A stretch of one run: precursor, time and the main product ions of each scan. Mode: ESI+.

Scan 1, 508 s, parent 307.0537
[106.064 31.0]
[107.069 2.5]
[118.065 43.3]
[119.070 3.5]
[120.080 3.3]
[135.091 100.0]
[136.094 12.6]
[136.974 6.5]
[199.182 7.9]
[203.154 8.3]
[227.176 5.5]
[248.176 9.0]
[270.146 2.2]
[276.171 2.3]

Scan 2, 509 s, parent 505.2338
[102.067 85.7]
[111.072 5.3]
[113.060 9.6]
[117.089 9.4]
[124.080 58.4]
[131.068 5.8]
[133.085 100.0]
[134.090 5.2]
[135.091 21.9]
[144.075 17.9]
[146.094 17.8]
[155.097 7.4]
[166.090 10.0]
[177.113 28.5]
[178.116 7.4]
[227.176 8.4]
[248.174 7.2]
[505.239 5.5]

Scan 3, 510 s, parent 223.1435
[104.015 14.0]
[105.033 21.9]
[118.942 27.0]
[121.027 23.0]
[121.065 17.6]
[123.026 77.7]
[134.955 29.1]
[141.011 14.0]
[146.057 27.7]
[149.023 100.0]
[152.061 14.7]
[155.085 16.2]
[159.021 15.5]
[164.004 15.8]
[171.016 16.2]
[191.084 24.8]
[208.993 14.4]
[215.140 16.9]

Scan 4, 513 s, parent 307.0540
[105.070 15.6]
[106.063 20.1]
[117.070 13.8]
[118.063 71.9]
[134.956 25.8]
[135.091 100.0]
[136.973 66.7]
[152.015 12.3]
[153.054 14.1]
[157.066 15.3]
[157.087 14.4]
[159.006 15.3]
[203.155 12.3]
[209.116 11.7]
[230.063 32.3]
[248.175 14.4]
[248.970 14.4]
[250.070 12.0]

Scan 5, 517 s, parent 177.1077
[97.993 15.6]
[101.001 68.3]
[101.920 17.0]
[102.046 16.5]
[104.013 14.3]
[106.065 15.6]
[115.053 26.8]
[116.061 12.5]
[117.068 58.1]
[120.080 25.9]
[121.030 27.2]
[126.047 13.4]
[127.056 18.3]
[128.061 100.0]
[129.068 28.1]
[135.092 13.4]
[141.070 15.2]
[155.060 29.9]

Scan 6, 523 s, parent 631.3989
[99.079 10.8]
[102.066 64.0]
[115.075 8.9]
[117.090 15.3]
[124.080 46.7]
[133.085 86.3]
[144.077 16.8]
[146.093 28.5]
[155.099 15.0]
[157.122 8.9]
[166.090 14.2]
[168.107 10.6]
[177.112 33.5]
[188.103 10.1]
[199.126 5.9]
[210.116 7.7]
[327.197 100.0]
[328.200 18.5]

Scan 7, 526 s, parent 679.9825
[99.079 27.4]
[102.066 76.2]
[113.060 15.7]
[115.074 18.5]
[117.090 30.0]
[124.080 84.7]
[133.086 100.0]
[144.077 16.5]
[146.093 86.1]
[155.100 23.2]
[157.064 21.2]
[161.115 15.9]
[177.112 73.2]
[255.139 42.1]
[677.190 16.9]
[677.388 24.2]
[677.583 20.8]
[679.992 68.4]

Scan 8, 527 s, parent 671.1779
[99.079 32.0]
[102.067 96.9]
[117.091 17.4]
[124.081 59.2]
[133.086 100.0]
[144.076 27.1]
[146.094 50.0]
[155.098 22.1]
[166.090 19.7]
[177.112 47.3]
[210.117 18.7]
[213.091 32.0]
[255.137 33.2]
[650.774 17.6]
[668.381 24.0]
[668.575 18.8]
[668.783 21.3]
[671.185 21.7]

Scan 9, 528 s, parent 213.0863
[103.053 29.0]
[107.048 100.0]
[108.051 8.4]
[115.053 15.1]
[121.027 10.3]
[128.062 11.0]
[129.069 8.0]
[135.043 44.6]
[141.069 10.4]
[151.054 12.0]
[152.062 59.7]
[165.070 67.8]
[166.076 19.0]
[167.085 24.2]
[176.062 14.6]
[177.069 19.5]
[195.081 9.3]
[213.090 9.2]

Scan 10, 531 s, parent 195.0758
[98.059 34.6]
[107.047 23.4]
[115.054 11.0]
[128.061 17.9]
[131.085 17.7]
[135.045 17.4]
[141.069 17.2]
[151.053 11.9]
[152.062 100.0]
[153.069 24.1]
[154.073 13.3]
[155.058 14.0]
[165.071 56.0]
[166.074 14.9]
[167.085 22.0]
[176.060 15.6]
[177.068 13.3]
[179.057 12.2]

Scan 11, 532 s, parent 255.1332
[103.053 16.3]
[107.048 69.9]
[108.052 5.9]
[109.027 5.8]
[121.028 7.5]
[123.043 10.2]
[129.069 5.5]
[135.044 85.1]
[136.046 7.1]
[152.062 34.5]
[165.070 29.4]
[166.077 12.3]
[167.085 33.1]
[176.062 7.3]
[177.070 20.1]
[195.080 24.2]
[213.091 100.0]
[214.094 13.1]

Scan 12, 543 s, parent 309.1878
[95.051 15.9]
[98.975 21.4]
[107.085 100.0]
[129.066 29.1]
[132.059 19.2]
[135.025 18.1]
[136.974 76.9]
[154.999 19.8]
[165.071 18.7]
[165.135 19.2]
[167.997 23.6]
[192.103 17.6]
[199.030 17.6]
[216.070 16.5]
[229.228 18.7]
[262.216 34.1]
[277.169 26.9]
[282.052 19.8]

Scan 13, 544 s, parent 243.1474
[97.964 21.5]
[98.059 40.9]
[99.002 42.3]
[103.055 26.2]
[105.066 23.5]
[107.085 49.0]
[110.975 24.8]
[114.999 24.8]
[120.080 100.0]
[133.066 35.6]
[135.081 29.5]
[154.073 50.3]
[155.076 35.6]
[159.066 23.5]
[166.971 27.5]
[167.082 22.8]
[220.145 25.5]
[240.104 25.5]

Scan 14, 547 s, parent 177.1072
[95.059 13.9]
[97.966 18.8]
[101.002 100.0]
[101.947 20.6]
[102.038 15.2]
[106.999 17.9]
[115.056 24.2]
[117.069 15.2]
[120.987 12.1]
[124.031 18.4]
[127.052 16.1]
[128.061 19.3]
[129.065 33.2]
[132.100 13.0]
[146.059 13.9]
[146.075 11.2]
[151.110 14.4]
[160.912 12.6]

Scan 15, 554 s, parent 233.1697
[123.046 17.0]
[125.071 16.5]
[128.062 39.6]
[129.068 23.6]
[130.069 16.5]
[141.069 100.0]
[142.072 46.7]
[154.077 34.4]
[155.084 19.8]
[156.087 27.8]
[159.038 14.1]
[163.962 17.5]
[167.087 26.4]
[168.917 15.6]
[169.100 64.6]
[173.081 18.4]
[175.983 16.5]
[188.141 18.9]

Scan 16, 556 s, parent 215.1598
[98.058 14.7]
[105.043 25.6]
[105.068 11.9]
[107.048 100.0]
[114.090 14.9]
[115.053 31.3]
[128.062 22.3]
[135.045 39.5]
[141.067 16.1]
[152.063 58.5]
[165.070 52.3]
[166.076 24.1]
[167.086 31.5]
[176.064 13.9]
[177.069 18.8]
[194.073 18.6]
[195.080 15.7]
[211.075 12.1]

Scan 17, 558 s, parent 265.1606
[103.052 11.3]
[107.048 49.5]
[109.027 4.5]
[117.033 5.7]
[121.028 7.3]
[123.044 5.7]
[128.061 5.9]
[135.043 100.0]
[152.062 12.3]
[165.070 16.4]
[166.078 5.4]
[167.086 20.3]
[177.070 10.9]
[195.080 19.9]
[199.075 6.1]
[213.091 84.0]
[214.094 5.0]
[239.106 4.7]

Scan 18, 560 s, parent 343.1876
[95.085 5.3]
[97.009 5.0]
[114.101 4.9]
[117.066 8.1]
[124.999 5.5]
[128.068 10.1]
[129.068 4.9]
[131.048 4.7]
[134.954 9.2]
[142.990 6.2]
[190.090 8.2]
[205.015 5.1]
[218.102 4.6]
[244.050 5.5]
[282.278 44.3]
[283.288 13.5]
[340.354 7.7]
[343.192 100.0]

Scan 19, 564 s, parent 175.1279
[97.004 19.5]
[97.993 17.6]
[100.075 15.7]
[101.003 84.9]
[103.054 16.4]
[103.849 17.6]
[106.998 15.7]
[115.054 25.8]
[115.991 16.4]
[116.003 18.9]
[117.067 74.2]
[117.996 16.4]
[128.062 100.0]
[129.068 47.2]
[129.083 23.3]
[134.977 16.4]
[135.001 17.6]
[150.076 17.0]

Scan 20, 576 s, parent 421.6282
[108.973 5.3]
[131.002 5.0]
[143.036 6.1]
[144.045 5.9]
[149.022 49.0]
[150.027 6.7]
[155.011 5.0]
[155.084 8.5]
[159.043 9.4]
[168.994 5.8]
[187.006 6.7]
[232.131 9.7]
[250.144 14.4]
[254.246 14.2]
[258.896 5.8]
[277.021 6.4]
[285.243 100.0]
[377.000 5.5]

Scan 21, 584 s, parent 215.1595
[98.059 60.3]
[103.054 23.5]
[105.069 21.4]
[107.048 25.2]
[116.058 19.2]
[117.069 100.0]
[125.059 13.2]
[129.070 31.2]
[146.059 33.8]
[150.975 13.7]
[154.072 17.9]
[157.067 13.2]
[165.070 17.5]
[177.937 13.7]
[184.122 20.1]
[191.084 13.7]
[192.095 13.2]
[211.143 17.9]

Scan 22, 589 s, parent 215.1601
[98.057 15.3]
[105.069 29.1]
[115.053 34.1]
[115.094 16.9]
[117.069 100.0]
[118.075 15.3]
[128.062 26.8]
[129.067 18.0]
[131.087 20.7]
[141.069 33.0]
[142.079 23.4]
[143.085 26.4]
[145.067 22.2]
[146.058 15.7]
[153.068 23.4]
[157.105 16.9]
[162.082 16.5]
[166.023 14.9]

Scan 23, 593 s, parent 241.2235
[97.099 8.2]
[105.066 6.1]
[115.054 6.8]
[118.918 12.5]
[120.081 15.0]
[130.958 5.4]
[131.008 6.1]
[136.931 38.8]
[154.073 7.0]
[154.941 11.2]
[165.070 100.0]
[166.072 16.7]
[184.207 10.5]
[201.139 8.0]
[210.965 7.0]
[224.185 6.1]
[228.093 7.0]
[229.076 5.9]

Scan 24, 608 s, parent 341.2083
[98.984 5.3]
[123.116 4.2]
[134.956 5.5]
[148.032 4.8]
[168.991 5.1]
[187.008 7.4]
[193.089 4.7]
[197.976 4.6]
[215.025 3.8]
[220.092 4.1]
[252.985 3.6]
[254.082 7.0]
[277.211 7.1]
[303.076 4.0]
[310.052 4.6]
[314.176 4.0]
[318.066 4.5]
[341.212 100.0]

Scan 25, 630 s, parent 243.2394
[98.058 73.9]
[98.983 24.2]
[103.056 18.5]
[105.043 33.1]
[105.069 35.1]
[120.080 63.1]
[128.958 15.3]
[130.080 16.6]
[131.002 15.9]
[154.073 17.2]
[165.070 24.2]
[166.997 17.8]
[169.916 17.2]
[186.219 100.0]
[186.927 20.4]
[187.225 22.9]
[218.135 26.7]
[223.098 17.8]

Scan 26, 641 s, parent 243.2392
[98.059 29.1]
[103.053 73.9]
[105.067 16.4]
[114.090 12.7]
[120.079 100.0]
[120.981 17.6]
[130.158 15.8]
[154.074 19.4]
[155.081 15.8]
[167.049 22.4]
[173.059 13.3]
[176.994 14.5]
[183.049 18.8]
[186.219 40.0]
[200.236 41.8]
[201.239 16.4]
[228.116 17.0]
[240.105 15.8]

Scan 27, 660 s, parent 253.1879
[95.084 14.2]
[107.048 26.4]
[117.070 13.5]
[128.956 14.8]
[132.103 19.4]
[138.126 14.8]
[144.076 23.2]
[147.080 14.8]
[172.043 16.8]
[175.010 16.8]
[177.072 17.4]
[179.972 14.8]
[180.095 14.8]
[183.113 17.4]
[196.073 21.3]
[205.058 100.0]
[213.092 20.0]
[214.095 14.8]

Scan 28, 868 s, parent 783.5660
[99.079 5.8]
[115.075 3.5]
[117.091 8.6]
[124.081 2.6]
[133.086 11.4]
[144.077 7.2]
[166.090 7.3]
[177.112 4.8]
[188.103 5.0]
[210.116 3.2]
[221.140 2.5]
[301.141 3.3]
[393.297 100.0]
[394.301 22.0]
[395.305 3.5]
[413.265 57.2]
[414.269 14.4]
[415.273 2.5]

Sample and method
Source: Photorhabdus or Xenorhabdus
Acquired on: impact
Preparation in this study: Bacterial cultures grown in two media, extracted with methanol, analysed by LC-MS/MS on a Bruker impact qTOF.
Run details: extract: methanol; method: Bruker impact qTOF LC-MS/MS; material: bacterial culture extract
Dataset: PhotoXeno Thai screen
Accession: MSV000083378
